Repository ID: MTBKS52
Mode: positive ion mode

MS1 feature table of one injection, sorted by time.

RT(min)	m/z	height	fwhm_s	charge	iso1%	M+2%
18.06	480.737	3.2e1	4	-	-	-
18.06	149.956	2.0e1	6	-	-	-
18.06	127.459	1.7e1	6	-	-	-
18.06	593.682	7.1e0	6	-	-	-
18.06	134.480	6.1e0	4	-	-	-
18.06	528.723	4.1e0	5	-	-	-
18.07	276.910	3.1e1	5	-	-	-
18.07	109.028	1.4e1	10	-	-	-
18.07	127.975	9.3e0	3	-	-	-
18.07	138.959	5.1e0	4	-	-	-
18.09	480.729	2.6e1	7	-	-	-
18.09	234.954	1.1e1	5	-	-	-
18.09	170.982	5.1e0	3	-	-	-
18.10	481.723	1.8e1	5	-	-	-
18.10	410.801	1.7e1	4	-	-	-
18.10	180.994	1.3e1	3	-	-	-
18.10	334.883	1.3e1	5	-	-	-
18.10	364.804	1.0e1	6	-	-	-
18.10	479.742	6.1e0	6	-	-	-
18.10	712.570	4.1e0	5	-	-	-
18.11	263.873	3.7e1	5	-	-	-
18.11	264.876	1.2e1	7	-	-	-
18.11	160.981	1.2e1	7	-	-	-
18.11	599.663	9.1e0	4	-	-	-
18.11	127.463	8.1e0	5	-	-	-
18.11	364.813	8.1e0	6	-	-	-
18.11	464.723	5.1e0	4	-	-	-
18.11	427.779	5.1e0	4	-	-	-
18.11	208.418	4.1e0	5	-	-	-
18.12	225.893	1.0e1	6	-	-	-
18.12	142.605	5.1e0	5	-	-	-
18.13	303.889	3.8e1	5	-	-	-
18.13	183.987	2.1e1	5	-	-	-
18.13	169.991	1.8e1	5	-	-	-
18.14	414.752	1.4e1	7	-	-	-
18.14	238.378	1.3e1	4	-	-	-
18.14	111.524	8.8e0	3	-	-	-
18.15	115.972	3.8e1	8	-	-	-
18.15	288.902	1.7e1	6	-	-	-
18.15	380.800	6.8e0	4	-	-	-
18.16	262.877	1.9e1	5	-	-	-
18.16	149.960	2.3e1	7	-	-	-
18.16	156.976	1.5e1	4	-	-	-
18.16	108.967	8.1e0	3	-	-	-
18.17	247.874	2.3e1	7	-	-	-
18.17	117.940	1.8e1	5	-	-	-
18.17	361.802	1.4e1	5	-	-	-
18.17	105.965	1.4e1	5	-	-	-
18.17	101.970	5.6e0	4	-	-	-
18.18	156.018	2.1e1	4	-	-	-
18.19	363.809	4.4e1	5	-	-	-
18.19	172.000	1.6e1	4	-	-	-
18.19	481.733	1.3e1	4	-	-	-
18.19	103.968	9.1e0	6	-	-	-
18.19	225.903	8.1e0	6	-	-	-
18.21	365.794	1.0e1	3	-	-	-
18.21	141.863	8.6e0	5	-	-	-
18.21	507.715	6.1e0	3	-	-	-
18.22	112.965	2.6e1	7	-	-	-
18.22	217.867	9.5e0	5	-	-	-
18.22	525.719	6.1e0	5	-	-	-
18.22	193.928	1.8e1	6	-	-	-
18.22	406.807	9.1e0	3	-	-	-
18.22	100.935	7.2e0	3	-	-	-
18.22	136.464	6.1e0	5	-	-	-
18.23	135.949	6.1e0	7	-	-	-
18.23	272.911	5.1e0	6	-	-	-
18.25	185.925	6.1e0	4	-	-	-
18.25	109.024	5.1e0	5	-	-	-
18.26	100.515	1.6e1	6	-	-	-
18.26	107.071	6.1e0	5	-	-	-
18.26	245.873	6.1e0	3	-	-	-
18.27	126.970	1.4e1	6	-	-	-
18.27	131.938	7.7e0	4	-	-	-
18.27	435.742	6.1e0	3	-	-	-
18.27	105.968	5.1e0	5	-	-	-
18.27	408.807	4.4e1	3	-	-	-
18.27	184.996	1.8e1	3	-	-	-
18.28	156.010	1.6e1	5	-	-	-
18.29	276.907	2.0e1	7	-	-	-
18.29	259.896	1.9e1	3	-	-	-
18.30	303.899	2.1e1	4	-	-	-
18.30	149.956	1.1e1	5	-	-	-
18.32	159.973	4.3e1	4	-	-	-
18.32	193.928	1.7e1	3	-	-	-
18.32	103.958	7.8e0	4	-	-	-
18.32	146.952	6.2e0	4	-	-	-
18.32	201.013	2.8e1	4	-	-	-
18.32	184.992	2.2e1	6	-	-	-
18.34	256.881	9.1e0	3	-	-	-
18.35	100.512	1.1e1	4	-	-	-
18.35	137.965	6.1e0	5	-	-	-
18.36	108.966	7.9e0	4	-	-	-
18.36	410.795	7.1e0	4	-	-	-
18.37	126.964	7.1e0	3	-	-	-
18.38	480.738	1.2e1	4	-	-	-
18.38	111.020	1.9e1	7	-	-	-
18.38	156.012	1.4e1	7	-	-	-
18.38	242.903	7.1e0	5	-	-	-
18.38	409.802	6.1e0	5	-	-	-
18.38	112.025	5.1e0	3	-	-	-
18.39	114.973	3.0e1	3	-	-	-
18.39	303.898	1.3e1	3	-	-	-
18.39	512.833	6.2e0	4	-	-	-
18.40	363.808	1.7e1	3	-	-	-
18.40	415.744	4.1e0	6	-	-	-
18.41	105.967	6.4e0	5	-	-	-
18.41	238.949	5.1e0	5	-	-	-
18.42	182.989	4.3e1	4	-	-	-
18.42	185.993	2.7e1	7	-	-	-
18.43	163.954	5.0e0	5	-	-	-
18.43	111.973	2.4e1	8	-	-	-
18.43	273.897	5.1e0	4	-	-	-
18.44	241.891	1.8e1	9	-	-	-
18.44	144.983	6.7e0	4	-	-	-
18.44	147.957	5.1e0	4	-	-	-
18.45	140.996	1.0e1	4	-	-	-
18.46	140.961	1.4e1	6	-	-	-
18.47	102.950	6.1e0	9	-	-	-
18.47	509.723	4.1e0	5	-	-	-
18.48	193.931	1.7e1	5	-	-	-
18.48	291.876	7.1e0	5	-	-	-
18.48	110.025	6.1e0	2	-	-	-
18.49	142.971	4.4e1	4	-	-	-
18.49	143.963	3.8e1	5	-	-	-
18.49	146.943	1.1e1	3	-	-	-
18.49	131.974	7.1e0	3	-	-	-
18.49	100.511	6.1e0	6	-	-	-
18.50	156.018	1.4e1	2	-	-	-
18.51	318.812	7.1e0	6	-	-	-
18.51	116.954	6.1e0	4	-	-	-
18.51	470.828	4.1e0	5	-	-	-
18.52	235.871	9.1e0	7	-	-	-
18.52	131.939	7.1e0	11	-	-	-
18.53	118.949	4.3e1	9	-	-	-
18.54	155.006	4.4e1	12	-	-	-
18.54	145.935	3.1e1	4	-	-	-
18.54	107.954	9.1e0	4	-	-	-
18.54	114.970	1.5e1	6	-	-	-
18.56	186.958	2.0e1	5	-	-	-
18.56	129.960	5.1e0	3	-	-	-
18.57	241.895	1.3e1	4	-	-	-
18.58	146.945	1.2e1	3	-	-	-
18.60	297.090	5.1e0	8	-	-	-
18.61	201.016	1.9e1	4	-	-	-
18.61	102.096	1.6e1	7	-	-	-
18.61	140.997	8.1e0	3	-	-	-
18.61	101.973	6.1e0	3	-	-	-
18.62	142.969	4.4e1	10	-	-	-
18.62	117.944	3.3e1	14	-	-	-
18.63	118.946	4.1e1	3	-	-	-
18.63	258.893	3.9e1	5	-	-	-
18.63	145.938	2.9e1	5	-	-	-
18.63	159.975	2.6e1	5	-	-	-
18.63	408.799	2.3e1	6	-	-	-
18.65	140.968	1.3e1	3	-	-	-
18.65	259.883	8.1e0	4	-	-	-
18.65	116.953	5.1e0	4	-	-	-
18.65	114.968	1.8e1	5	-	-	-
18.65	193.929	1.0e1	6	-	-	-
18.65	110.019	4.1e0	2	-	-	-
18.67	272.897	5.1e0	4	-	-	-
18.67	177.997	5.1e0	6	-	-	-
18.68	158.006	9.1e0	4	-	-	-
18.69	139.968	3.7e1	4	-	-	-
18.71	117.985	5.1e0	4	-	-	-
18.72	107.957	1.4e1	19	-	-	-
18.72	107.079	7.1e0	4	-	-	-
18.72	101.052	5.1e0	5	-	-	-
18.73	363.795	1.0e1	4	-	-	-
18.74	135.952	3.1e1	16	-	-	-
18.74	130.976	2.8e1	7	-	-	-
18.74	406.810	5.1e0	3	-	-	-
18.76	125.972	4.1e0	4	-	-	-
18.76	126.983	4.1e0	5	-	-	-
18.76	263.872	1.5e1	5	-	-	-
18.76	275.910	7.7e0	3	-	-	-
18.77	163.949	1.4e1	7	-	-	-
18.78	102.955	4.1e0	4	-	-	-
18.79	185.993	1.8e1	8	-	-	-
18.80	117.943	3.3e1	3	-	-	-
18.80	142.965	2.6e1	5	-	-	-
18.80	258.893	2.6e1	3	-	-	-
18.81	102.096	1.9e1	5	-	-	-
18.81	303.898	6.1e0	6	-	-	-
18.82	193.930	8.1e0	4	-	-	-
18.82	159.976	1.7e1	5	-	-	-
18.85	138.976	4.1e0	3	-	-	-
18.86	142.970	3.2e1	6	-	-	-
18.86	246.869	1.6e1	6	-	-	-
18.87	102.947	4.1e0	5	-	-	-
18.89	111.974	7.1e0	4	-	-	-
18.89	137.971	5.1e0	4	-	-	-
18.90	111.031	6.1e0	2	-	-	-
18.90	107.069	5.1e0	4	-	-	-
18.90	297.100	4.1e0	4	-	-	-
18.91	102.097	1.9e1	7	-	-	-
18.91	163.954	1.5e1	4	-	-	-
18.93	146.945	1.9e1	4	-	-	-
18.93	117.941	3.0e1	7	-	-	-
